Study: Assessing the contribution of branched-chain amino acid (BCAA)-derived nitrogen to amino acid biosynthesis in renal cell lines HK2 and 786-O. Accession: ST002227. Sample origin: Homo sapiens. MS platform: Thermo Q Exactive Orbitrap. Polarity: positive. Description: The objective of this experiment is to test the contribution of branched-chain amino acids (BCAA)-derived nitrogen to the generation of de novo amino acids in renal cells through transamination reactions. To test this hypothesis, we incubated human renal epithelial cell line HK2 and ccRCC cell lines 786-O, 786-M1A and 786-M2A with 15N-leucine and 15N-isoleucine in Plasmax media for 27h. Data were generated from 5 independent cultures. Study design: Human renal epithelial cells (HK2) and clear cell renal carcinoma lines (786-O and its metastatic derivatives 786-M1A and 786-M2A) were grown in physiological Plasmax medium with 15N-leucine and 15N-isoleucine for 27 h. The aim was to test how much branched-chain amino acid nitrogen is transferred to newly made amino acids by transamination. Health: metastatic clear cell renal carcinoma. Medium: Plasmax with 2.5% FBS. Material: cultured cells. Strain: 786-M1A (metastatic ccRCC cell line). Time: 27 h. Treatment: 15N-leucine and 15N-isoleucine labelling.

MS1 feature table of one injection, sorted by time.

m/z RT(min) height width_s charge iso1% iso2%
501.166 10.45 4.8e5 10 - - -
76.020 10.45 4.8e5 6 - - -
366.143 10.45 4.0e5 6 - - -
349.066 10.45 3.1e5 11 - - -
298.095 10.45 2.6e5 19 - - -
177.032 10.45 1.9e5 6 - - -
181.044 10.45 1.8e5 7 - - -
248.034 10.45 1.8e5 11 - - -
150.037 10.45 8.6e4 16 - - -
76.039 10.47 8.2e5 13 - - -
100.075 10.47 7.8e5 12 - - -
194.117 10.47 4.2e5 20 - - -
291.063 10.47 3.8e5 14 - - -
151.096 10.47 3.7e5 45 - - -
333.064 10.47 2.9e5 6 - - -
290.079 10.47 2.8e5 9 - - -
354.283 10.47 2.1e5 26 - - -
400.243 10.47 1.9e5 23 - - -
347.042 10.49 6.2e5 14 1 32 -
102.091 10.49 4.1e5 50 - - -
100.021 10.49 1.6e5 6 - - -
162.021 10.51 5.6e5 11 - - -
77.021 10.51 5.6e5 14 - - -
142.159 10.51 5.0e5 60 - - -
245.058 10.51 4.8e5 11 - - -
660.134 10.51 4.1e5 11 - - -
77.271 10.51 1.4e5 9 - - -
212.053 10.51 1.0e5 10 - - -
616.170 10.54 1.1e6 9 1 46 -
76.020 10.54 5.6e5 8 - - -
306.074 10.54 4.8e5 9 - - -
659.136 10.54 4.8e5 11 - - -
76.019 10.54 4.5e5 8 - - -
84.041 10.54 3.3e5 16 - - -
149.068 10.54 2.3e5 10 - - -
234.055 10.56 3.8e5 14 - - -
148.036 10.56 3.8e5 14 - - -
148.029 10.56 3.0e5 10 - - -
148.070 10.58 9.8e5 16 - - -
148.082 10.58 7.8e5 14 - - -
125.071 10.58 4.5e5 8 - - -
352.054 10.60 7.8e5 20 - - -
190.070 10.60 7.5e5 13 - - -
189.086 10.60 7.2e5 14 - - -
172.060 10.60 5.4e5 15 - - -
227.033 10.60 4.9e5 18 - - -
230.185 10.60 3.8e5 13 - - -
386.191 10.60 3.5e5 19 - - -
151.064 10.60 2.0e5 11 - - -
226.037 10.60 1.7e5 16 - - -
115.094 10.60 1.7e5 11 - - -
190.083 10.60 1.5e5 11 - - -
332.998 10.62 3.9e5 9 - - -
474.059 10.62 1.7e5 14 - - -
295.113 10.62 1.3e5 8 - - -
107.060 10.62 1.2e5 10 - - -
149.075 10.64 6.2e5 11 - - -
130.064 10.64 5.2e5 13 - - -
149.036 10.64 4.7e5 10 - - -
130.033 10.64 4.0e5 10 - - -
130.043 10.64 3.5e5 15 - - -
130.090 10.64 3.5e5 14 - - -
149.051 10.66 1.1e6 13 - - -
172.079 10.66 8.9e5 14 - - -
192.024 10.66 8.5e5 23 - - -
170.042 10.66 8.2e5 18 - - -
130.045 10.66 8.1e5 15 - - -
252.107 10.66 5.5e5 14 - - -
193.021 10.66 3.7e5 10 - - -
81.044 10.66 2.9e5 13 - - -
130.040 10.66 1.8e5 11 - - -
75.030 10.66 1.2e5 15 - - -
148.050 10.68 8.5e5 16 - - -
428.035 10.68 6.0e5 11 - - -
148.037 10.68 5.0e5 12 - - -
130.036 10.68 2.9e5 13 - - -
80.049 10.68 2.8e5 19 - - -
94.065 10.68 2.5e5 18 - - -
91.988 10.68 1.3e5 16 - - -
361.170 10.68 1.2e5 13 - - -
360.144 10.70 3.1e5 13 - - -
148.084 10.70 2.8e5 20 - - -
149.006 10.70 2.8e5 15 - - -
130.008 10.70 2.7e5 16 - - -
686.095 10.73 9.6e5 13 1 45 -
251.184 10.73 3.9e5 403 - - -
524.055 10.73 3.4e5 9 - - -
523.145 10.73 2.4e5 4 - - -
482.403 10.73 2.3e5 105 - - -
254.018 10.75 4.3e5 8 - - -
320.036 10.75 3.7e5 10 - - -
171.039 10.75 1.9e5 17 - - -
268.059 10.75 1.9e5 15 - - -
130.090 10.75 1.5e5 9 - - -
236.148 10.75 1.1e5 38 - - -
690.110 10.75 1.0e5 8 - - -
98.984 10.77 9.4e5 16 - - -
213.093 10.77 5.7e5 43 - - -
137.058 10.77 2.9e5 13 - - -
195.122 10.77 2.9e5 184 - - -
